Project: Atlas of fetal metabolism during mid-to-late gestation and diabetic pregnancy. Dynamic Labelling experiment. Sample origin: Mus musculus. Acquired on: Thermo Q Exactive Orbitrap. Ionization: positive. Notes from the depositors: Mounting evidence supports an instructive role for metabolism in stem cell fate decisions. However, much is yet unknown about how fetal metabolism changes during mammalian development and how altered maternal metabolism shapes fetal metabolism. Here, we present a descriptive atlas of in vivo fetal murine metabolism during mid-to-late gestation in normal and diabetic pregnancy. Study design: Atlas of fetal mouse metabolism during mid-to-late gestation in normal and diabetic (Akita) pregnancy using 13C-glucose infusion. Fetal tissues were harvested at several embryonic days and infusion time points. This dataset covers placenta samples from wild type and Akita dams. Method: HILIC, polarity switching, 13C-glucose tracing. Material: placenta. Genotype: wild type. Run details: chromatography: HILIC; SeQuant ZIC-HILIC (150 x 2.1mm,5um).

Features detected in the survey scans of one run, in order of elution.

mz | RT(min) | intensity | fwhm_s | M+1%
140.070 | 5.46 | 3.8e3 | 14 | -
198.123 | 5.52 | 4.4e4 | 24 | -
188.054 | 5.52 | 4.2e4 | 14 | -
290.159 | 5.52 | 3.9e4 | 27 | -
196.096 | 5.52 | 3.9e4 | 24 | -
237.143 | 5.52 | 3.8e4 | 23 | -
273.047 | 5.52 | 2.7e4 | 20 | -
200.121 | 5.52 | 2.5e4 | 20 | -
189.073 | 5.52 | 2.3e4 | 20 | -
204.028 | 5.52 | 1.8e4 | 17 | -
244.111 | 5.52 | 1.8e4 | 20 | -
134.117 | 5.52 | 1.5e4 | 30 | -
135.101 | 5.52 | 1.5e4 | 50 | -
257.074 | 5.52 | 1.2e4 | 14 | -
186.148 | 5.52 | 7.8e3 | 27 | -
177.054 | 5.52 | 7.5e3 | 44 | -
445.137 | 5.52 | 6.0e3 | 20 | -
70.065 | 5.57 | 6.0e4 | 17 | -
288.202 | 5.57 | 4.1e4 | 24 | -
242.018 | 5.57 | 3.6e4 | 13 | -
198.089 | 5.57 | 3.4e4 | 27 | -
278.064 | 5.57 | 3.0e4 | 20 | -
121.065 | 5.57 | 2.6e4 | 17 | -
262.090 | 5.57 | 2.3e4 | 20 | -
190.049 | 5.57 | 2.1e4 | 54 | -
137.059 | 5.57 | 9.7e3 | 13 | -
95.049 | 5.57 | 8.1e3 | 17 | -
183.078 | 5.57 | 7.1e3 | 13 | -
127.075 | 5.57 | 7.1e3 | 27 | -
125.059 | 5.57 | 5.7e3 | 27 | -
124.075 | 5.57 | 5.1e3 | 14 | -
149.026 | 5.62 | 2.4e4 | 13 | -
270.119 | 5.62 | 2.0e4 | 20 | -
170.117 | 5.62 | 1.8e4 | 44 | -
155.081 | 5.62 | 1.4e4 | 27 | -
295.998 | 5.62 | 1.4e4 | 47 | -
420.317 | 5.62 | 7.3e3 | 44 | -
198.112 | 5.62 | 5.0e3 | 30 | -
192.122 | 5.68 | 6.8e4 | 24 | -
161.092 | 5.68 | 4.1e4 | 13 | -
126.091 | 5.68 | 4.0e4 | 20 | -
144.065 | 5.68 | 3.4e4 | 24 | -
116.057 | 5.68 | 2.5e4 | 17 | -
247.128 | 5.68 | 2.2e4 | 23 | -
227.078 | 5.68 | 2.0e4 | 13 | -
237.195 | 5.68 | 6.5e3 | 41 | -
94.065 | 5.68 | 5.5e3 | 44 | -
134.081 | 5.73 | 7.6e4 | 17 | -
116.076 | 5.73 | 7.5e4 | 17 | -
224.112 | 5.73 | 7.1e4 | 20 | -
147.022 | 5.73 | 6.4e4 | 14 | -
261.180 | 5.73 | 3.8e4 | 17 | -
82.945 | 5.73 | 3.7e4 | 14 | -
207.132 | 5.73 | 3.2e4 | 23 | -
98.919 | 5.73 | 3.2e4 | 20 | -
160.034 | 5.73 | 2.9e4 | 20 | -
245.106 | 5.73 | 2.3e4 | 17 | -
292.034 | 5.73 | 1.8e4 | 20 | -
145.049 | 5.73 | 1.7e4 | 23 | -
258.133 | 5.73 | 1.6e4 | 14 | -
116.089 | 5.73 | 1.5e4 | 17 | -
98.060 | 5.73 | 1.5e4 | 20 | -
262.164 | 5.73 | 1.4e4 | 30 | -
262.068 | 5.73 | 1.2e4 | 23 | -
128.107 | 5.73 | 1.1e4 | 47 | -
109.065 | 5.73 | 1.1e4 | 50 | -
206.102 | 5.73 | 8.9e3 | 40 | -
246.094 | 5.73 | 8.2e3 | 24 | -
154.026 | 5.79 | 7.7e4 | 17 | -
209.068 | 5.79 | 4.1e4 | 27 | -
213.094 | 5.79 | 3.4e4 | 54 | -
215.138 | 5.79 | 3.2e4 | 30 | -
194.047 | 5.79 | 2.8e4 | 14 | -
98.984 | 5.79 | 2.8e4 | 13 | -
306.080 | 5.79 | 2.3e4 | 17 | -
279.092 | 5.79 | 2.3e4 | 54 | -
217.118 | 5.79 | 2.0e4 | 17 | -
106.086 | 5.79 | 1.9e4 | 50 | -
156.102 | 5.79 | 1.6e4 | 27 | -
472.238 | 5.79 | 1.6e4 | 13 | -
129.066 | 5.79 | 1.2e4 | 44 | -
172.096 | 5.79 | 1.1e4 | 47 | -
110.071 | 5.79 | 1.1e4 | 40 | -
314.146 | 5.79 | 1.0e4 | 47 | -
127.087 | 5.79 | 9.9e3 | 17 | -
433.330 | 5.79 | 9.1e3 | 44 | -
245.112 | 5.79 | 8.7e3 | 30 | -
153.091 | 5.79 | 8.0e3 | 44 | -
130.159 | 5.85 | 2.8e4 | 57 | -
128.070 | 5.85 | 2.7e4 | 13 | -
116.063 | 5.85 | 2.2e4 | 17 | -
179.126 | 5.85 | 8.3e3 | 47 | -
219.174 | 5.85 | 8.1e3 | 47 | -
245.149 | 5.85 | 7.7e3 | 44 | -
102.128 | 5.85 | 7.4e3 | 47 | -
276.143 | 5.90 | 7.6e4 | 13 | -
90.092 | 5.90 | 5.1e4 | 60 | -
252.048 | 5.90 | 4.3e4 | 54 | -
120.102 | 5.90 | 3.9e4 | 54 | -
95.061 | 5.90 | 3.9e4 | 57 | -
84.912 | 5.90 | 3.5e4 | 54 | -
136.062 | 5.90 | 1.6e4 | 54 | -
74.097 | 5.90 | 1.1e4 | 50 | -
112.076 | 5.96 | 4.2e4 | 10 | -
122.081 | 6.12 | 7.7e4 | 13 | -
83.048 | 6.32 | 7.4e4 | 15 | -
95.086 | 6.46 | 6.6e4 | 359 | -
276.195 | 6.46 | 5.6e4 | 12 | -
282.278 | 6.46 | 4.6e4 | 139 | -
218.989 | 6.46 | 3.4e4 | 13 | -
148.096 | 6.46 | 3.1e4 | 10 | -
155.106 | 6.46 | 2.6e4 | 35 | -
95.061 | 6.51 | 5.2e4 | 79 | -
204.097 | 6.51 | 2.4e4 | 13 | -
178.058 | 6.51 | 2.4e4 | 13 | -
111.068 | 6.51 | 2.3e4 | 13 | -
146.980 | 6.51 | 1.5e4 | 26 | -
146.081 | 6.51 | 1.4e4 | 13 | -
138.055 | 6.51 | 1.4e4 | 32 | -
82.052 | 6.51 | 1.2e4 | 13 | -
199.169 | 6.51 | 1.1e4 | 26 | -
115.075 | 6.51 | 7.7e3 | 20 | -
78.956 | 6.57 | 7.5e4 | 22 | -
112.896 | 6.57 | 4.0e4 | 20 | -
192.050 | 6.57 | 2.7e4 | 19 | -
212.083 | 6.57 | 2.7e4 | 20 | -
231.988 | 6.57 | 2.6e4 | 16 | -
109.101 | 6.57 | 2.3e4 | 35 | -
111.055 | 6.57 | 2.3e4 | 29 | -
158.117 | 6.57 | 2.2e4 | 26 | -
158.154 | 6.57 | 1.6e4 | 32 | -
313.175 | 6.57 | 1.5e4 | 29 | -
188.128 | 6.57 | 1.5e4 | 16 | -
125.107 | 6.57 | 1.4e4 | 32 | -
111.044 | 6.57 | 9.1e3 | 26 | -
144.982 | 6.63 | 3.3e4 | 35 | -
172.133 | 6.63 | 3.1e4 | 35 | -
249.036 | 6.63 | 3.0e4 | 16 | -
251.943 | 6.63 | 2.7e4 | 13 | -
112.115 | 6.63 | 2.1e4 | 23 | -
255.090 | 6.63 | 1.7e4 | 32 | -
309.128 | 6.63 | 1.2e4 | 20 | -
239.148 | 6.63 | 1.1e4 | 29 | -
284.837 | 6.63 | 9.5e3 | 26 | -
117.066 | 6.63 | 9.4e3 | 29 | -
112.117 | 6.63 | 8.9e3 | 29 | -
139.123 | 6.63 | 8.5e3 | 13 | -
183.101 | 6.63 | 5.2e3 | 13 | -
132.102 | 6.68 | 3.7e4 | 20 | -
144.065 | 6.68 | 2.3e4 | 13 | -
112.108 | 6.68 | 2.2e4 | 26 | -
200.893 | 6.68 | 2.2e4 | 29 | -
174.112 | 6.68 | 1.9e4 | 13 | -
91.054 | 6.68 | 1.9e4 | 20 | -
193.133 | 6.68 | 1.4e4 | 29 | -
338.805 | 6.68 | 1.3e4 | 29 | -
204.086 | 6.68 | 1.3e4 | 29 | -
332.161 | 6.68 | 1.2e4 | 23 | -
314.146 | 6.68 | 1.0e4 | 22 | -
560.724 | 6.68 | 9.3e3 | 16 | -
222.097 | 6.68 | 8.5e3 | 13 | -
498.724 | 6.68 | 6.6e3 | 16 | -
408.007 | 6.73 | 7.7e4 | 13 | -
461.936 | 6.73 | 7.4e4 | 13 | -
87.056 | 6.73 | 5.2e4 | 13 | -
272.976 | 6.73 | 4.1e4 | 13 | -
421.172 | 6.73 | 4.1e4 | 109 | 25
171.016 | 6.73 | 3.7e4 | 13 | -
445.962 | 6.73 | 3.3e4 | 13 | -
116.034 | 6.73 | 2.8e4 | 13 | -
223.081 | 6.73 | 2.3e4 | 20 | -
463.934 | 6.73 | 1.9e4 | 16 | -
389.036 | 6.73 | 1.8e4 | 13 | -
146.925 | 6.73 | 1.5e4 | 32 | -
356.777 | 6.73 | 1.4e4 | 26 | -
278.828 | 6.73 | 1.4e4 | 26 | -
260.171 | 6.73 | 1.3e4 | 13 | -
391.283 | 6.73 | 1.2e4 | 26 | -
163.132 | 6.73 | 1.2e4 | 29 | -
107.070 | 6.73 | 1.2e4 | 32 | -
123.080 | 6.73 | 9.8e3 | 26 | -
263.073 | 6.73 | 9.0e3 | 16 | -
240.142 | 6.73 | 8.9e3 | 23 | -
96.089 | 6.73 | 8.6e3 | 29 | -
142.123 | 6.73 | 8.4e3 | 29 | -
454.696 | 6.73 | 7.9e3 | 22 | -
137.096 | 6.73 | 7.2e3 | 29 | -
261.144 | 6.79 | 7.6e4 | 10 | -
207.014 | 6.79 | 6.9e4 | 22 | -
169.058 | 6.79 | 5.4e4 | 25 | -
103.078 | 6.79 | 5.3e4 | 16 | -
354.779 | 6.79 | 4.1e4 | 76 | -
244.970 | 6.79 | 3.8e4 | 13 | -
249.053 | 6.79 | 3.3e4 | 10 | -
383.216 | 6.79 | 3.0e4 | 32 | -
246.928 | 6.79 | 2.7e4 | 13 | -
192.998 | 6.79 | 2.3e4 | 13 | -
151.047 | 6.79 | 2.2e4 | 13 | -
155.042 | 6.79 | 1.8e4 | 16 | -
230.954 | 6.79 | 1.6e4 | 13 | -
98.926 | 6.79 | 1.4e4 | 26 | -
172.152 | 6.79 | 1.4e4 | 29 | -
179.876 | 6.79 | 1.1e4 | 26 | -
74.097 | 6.79 | 1.0e4 | 32 | -
80.050 | 6.79 | 8.6e3 | 22 | -
281.045 | 6.79 | 8.2e3 | 16 | -
274.187 | 6.79 | 7.9e3 | 26 | -
154.086 | 6.79 | 7.4e3 | 26 | -
420.750 | 6.79 | 7.3e3 | 20 | -
213.123 | 6.79 | 6.3e3 | 16 | -
189.123 | 6.79 | 5.4e3 | 13 | -
148.073 | 6.84 | 7.1e4 | 22 | -
114.055 | 6.84 | 6.5e4 | 19 | -
542.067 | 6.84 | 6.1e4 | 16 | -
740.026 | 6.84 | 6.0e4 | 16 | -
102.075 | 6.84 | 5.5e4 | 16 | -
147.071 | 6.84 | 5.4e4 | 16 | -
167.021 | 6.84 | 3.9e4 | 16 | -
686.096 | 6.84 | 3.7e4 | 16 | -
131.047 | 6.84 | 3.4e4 | 16 | -
152.093 | 6.84 | 3.2e4 | 13 | -
219.133 | 6.84 | 3.1e4 | 16 | -
428.035 | 6.84 | 3.1e4 | 16 | -
73.790 | 6.84 | 3.0e4 | 16 | -
219.097 | 6.84 | 2.8e4 | 13 | -
198.922 | 6.84 | 2.7e4 | 32 | -
252.143 | 6.84 | 2.5e4 | 19 | -
669.131 | 6.84 | 2.5e4 | 13 | -
461.137 | 6.84 | 2.4e4 | 13 | -
156.042 | 6.84 | 2.3e4 | 32 | -
434.075 | 6.84 | 2.2e4 | 13 | -
250.040 | 6.84 | 2.0e4 | 16 | -
262.941 | 6.84 | 2.0e4 | 13 | -
168.069 | 6.84 | 1.4e4 | 22 | -
106.086 | 6.84 | 1.2e4 | 35 | -
122.096 | 6.84 | 1.1e4 | 29 | -
318.783 | 6.84 | 7.2e3 | 19 | -
179.063 | 6.84 | 6.6e3 | 23 | -
326.029 | 6.90 | 7.1e4 | 13 | -
219.026 | 6.90 | 6.7e4 | 41 | -
247.139 | 6.90 | 6.0e4 | 16 | -
174.087 | 6.90 | 4.6e4 | 16 | 19
92.017 | 6.90 | 4.4e4 | 16 | -
404.016 | 6.90 | 3.4e4 | 13 | -
118.065 | 6.90 | 1.6e4 | 32 | -
398.768 | 6.90 | 1.6e4 | 29 | -
121.028 | 6.90 | 1.6e4 | 13 | -
250.150 | 6.90 | 1.5e4 | 13 | -
260.857 | 6.90 | 1.2e4 | 26 | -
98.060 | 6.90 | 7.7e3 | 26 | -
128.107 | 6.90 | 7.3e3 | 26 | -
138.919 | 6.94 | 6.2e4 | 89 | -
300.811 | 6.94 | 4.4e4 | 44 | -
370.753 | 6.94 | 4.0e4 | 47 | -
414.743 | 6.94 | 2.5e4 | 44 | -
218.865 | 6.94 | 2.2e4 | 32 | -
401.213 | 6.94 | 2.1e4 | 19 | -
452.698 | 6.94 | 1.2e4 | 26 | -
180.871 | 7.00 | 7.1e4 | 50 | -
316.784 | 7.00 | 6.4e4 | 44 | -
308.089 | 7.00 | 5.9e4 | 22 | -
276.831 | 7.00 | 5.0e4 | 44 | -
190.070 | 7.00 | 4.0e4 | 19 | -
351.067 | 7.00 | 3.5e4 | 37 | -
376.787 | 7.00 | 2.9e4 | 25 | -
473.118 | 7.05 | 6.8e4 | 15 | -
245.953 | 7.05 | 6.3e4 | 12 | -
299.075 | 7.05 | 6.2e4 | 19 | -
234.839 | 7.05 | 4.4e4 | 53 | -
361.086 | 7.05 | 3.9e4 | 12 | -
446.158 | 7.05 | 2.8e4 | 18 | -
317.894 | 7.10 | 7.2e4 | 12 | -
103.058 | 7.10 | 6.2e4 | 15 | -
262.102 | 7.10 | 5.3e4 | 12 | -
283.109 | 7.10 | 5.2e4 | 15 | -
515.211 | 7.10 | 5.0e4 | 12 | -
86.096 | 7.10 | 4.5e4 | 19 | -
71.073 | 7.10 | 3.3e4 | 15 | -
120.102 | 7.10 | 3.3e4 | 156 | -
74.016 | 7.10 | 2.9e4 | 22 | -
152.022 | 7.15 | 7.0e4 | 12 | -
87.056 | 7.15 | 6.8e4 | 18 | -
487.197 | 7.15 | 6.6e4 | 9 | -
72.056 | 7.15 | 5.2e4 | 15 | -
284.889 | 7.15 | 4.8e4 | 18 | -
343.962 | 7.15 | 4.7e4 | 18 | -
83.061 | 7.15 | 3.2e4 | 73 | -
87.079 | 7.20 | 6.8e4 | 18 | -
131.955 | 7.20 | 6.2e4 | 18 | -
225.123 | 7.20 | 5.2e4 | 25 | -
178.879 | 7.20 | 2.9e4 | 51 | -
71.072 | 7.20 | 2.4e4 | 19 | -
212.851 | 7.20 | 2.1e4 | 31 | -
164.988 | 7.25 | 7.7e4 | 15 | -
210.893 | 7.25 | 4.6e4 | 9 | -
229.087 | 7.25 | 3.8e4 | 22 | -
272.045 | 7.25 | 2.5e4 | 12 | -
173.092 | 7.30 | 3.7e4 | 16 | -
245.112 | 7.30 | 3.7e4 | 22 | -
157.080 | 7.30 | 2.6e4 | 28 | -
303.878 | 7.30 | 1.8e4 | 22 | -
116.034 | 7.36 | 7.7e4 | 9 | -
247.912 | 7.36 | 7.2e4 | 9 | -
136.051 | 7.36 | 6.4e4 | 13 | -
189.123 | 7.36 | 6.4e4 | 16 | -
193.982 | 7.36 | 5.0e4 | 9 | -
112.896 | 7.36 | 4.5e4 | 31 | -
86.097 | 7.36 | 4.5e4 | 16 | -
231.938 | 7.36 | 4.3e4 | 9 | -
89.043 | 7.36 | 3.5e4 | 13 | -
203.048 | 7.36 | 3.0e4 | 16 | -
74.024 | 7.36 | 2.5e4 | 13 | -
252.063 | 7.36 | 2.5e4 | 9 | -
156.042 | 7.36 | 2.0e4 | 22 | -
137.055 | 7.36 | 1.9e4 | 22 | -
117.038 | 7.36 | 1.4e4 | 22 | -
98.060 | 7.36 | 1.2e4 | 62 | -
198.052 | 7.41 | 7.0e4 | 22 | -
176.055 | 7.41 | 7.0e4 | 9 | -
184.062 | 7.41 | 6.2e4 | 29 | -
158.045 | 7.41 | 5.6e4 | 9 | -
160.967 | 7.41 | 4.8e4 | 59 | -
227.113 | 7.41 | 3.5e4 | 13 | -
395.160 | 7.41 | 3.3e4 | 22 | -
184.058 | 7.41 | 2.7e4 | 22 | -
184.100 | 7.41 | 1.8e4 | 19 | -
253.051 | 7.41 | 1.7e4 | 29 | -
483.109 | 7.41 | 1.5e4 | 16 | -
113.109 | 7.41 | 1.2e4 | 218 | -
298.052 | 7.41 | 1.1e4 | 13 | -
164.954 | 7.41 | 9.0e3 | 16 | -
96.089 | 7.41 | 7.1e3 | 195 | -
238.044 | 7.46 | 3.9e4 | 22 | -
276.000 | 7.46 | 3.0e4 | 19 | -
412.112 | 7.46 | 2.8e4 | 22 | -
147.089 | 7.46 | 1.9e4 | 13 | -
200.893 | 7.46 | 1.8e4 | 45 | -
128.082 | 7.46 | 1.5e4 | 16 | -
397.896 | 7.46 | 1.2e4 | 22 | -
140.917 | 7.46 | 9.6e3 | 32 | -
271.103 | 7.46 | 8.8e3 | 19 | -
135.117 | 7.46 | 6.8e3 | 26 | -
198.922 | 7.51 | 6.1e4 | 29 | -
86.097 | 7.51 | 4.5e4 | 29 | -
350.963 | 7.51 | 4.1e4 | 13 | -
98.984 | 7.51 | 3.6e4 | 44 | -
212.105 | 7.51 | 3.1e4 | 25 | -
297.034 | 7.51 | 2.6e4 | 13 | -
261.982 | 7.51 | 2.0e4 | 22 | -
334.989 | 7.51 | 1.9e4 | 19 | -
384.113 | 7.51 | 1.7e4 | 10 | -
790.800 | 7.51 | 1.5e4 | 36 | -
200.920 | 7.51 | 1.4e4 | 13 | -
161.905 | 7.51 | 1.3e4 | 29 | -
286.150 | 7.51 | 1.1e4 | 13 | -
186.221 | 7.51 | 9.5e3 | 174 | -
228.006 | 7.51 | 9.3e3 | 42 | -
356.777 | 7.51 | 8.3e3 | 26 | -
112.076 | 7.51 | 7.6e3 | 106 | -
150.112 | 7.51 | 5.3e3 | 22 | -
498.724 | 7.51 | 5.3e3 | 22 | -
262.050 | 7.57 | 7.5e4 | 29 | -
76.040 | 7.57 | 6.7e4 | 19 | -
200.911 | 7.57 | 6.0e4 | 22 | -
244.010 | 7.57 | 4.8e4 | 25 | -
367.138 | 7.57 | 4.5e4 | 22 | -
433.116 | 7.57 | 3.9e4 | 19 | -
461.137 | 7.57 | 3.8e4 | 52 | 18
106.086 | 7.57 | 3.3e4 | 19 | -
315.950 | 7.57 | 3.1e4 | 25 | -
340.018 | 7.57 | 2.8e4 | 13 | -
232.040 | 7.57 | 2.6e4 | 106 | -
186.123 | 7.57 | 2.3e4 | 440 | -
299.977 | 7.57 | 2.1e4 | 22 | -
288.006 | 7.57 | 1.5e4 | 23 | -
184.937 | 7.57 | 1.3e4 | 19 | -
381.922 | 7.57 | 1.2e4 | 22 | -
790.956 | 7.57 | 1.2e4 | 26 | -
372.140 | 7.57 | 1.2e4 | 19 | -
100.022 | 7.57 | 1.2e4 | 13 | -
174.087 | 7.57 | 9.6e3 | 29 | -
405.094 | 7.57 | 8.7e3 | 16 | -
280.263 | 7.57 | 7.3e3 | 35 | -
335.063 | 7.62 | 2.5e4 | 23 | -
112.108 | 7.62 | 2.0e4 | 35 | -
245.978 | 7.62 | 1.8e4 | 29 | -
184.054 | 7.62 | 1.2e4 | 22 | -
398.769 | 7.62 | 9.2e3 | 29 | -
272.171 | 7.62 | 8.1e3 | 30 | -
139.123 | 7.62 | 7.9e3 | 222 | -
101.060 | 7.67 | 5.0e4 | 19 | -
374.095 | 7.67 | 4.0e4 | 19 | -
238.091 | 7.67 | 3.4e4 | 19 | -
276.047 | 7.67 | 2.1e4 | 19 | -
161.128 | 7.67 | 1.6e4 | 16 | -
482.196 | 7.67 | 1.4e4 | 16 | -
164.091 | 7.67 | 1.3e4 | 16 | -
338.181 | 7.67 | 1.1e4 | 16 | -
734.387 | 7.67 | 6.4e3 | 29 | -
173.021 | 7.73 | 6.8e4 | 23 | -
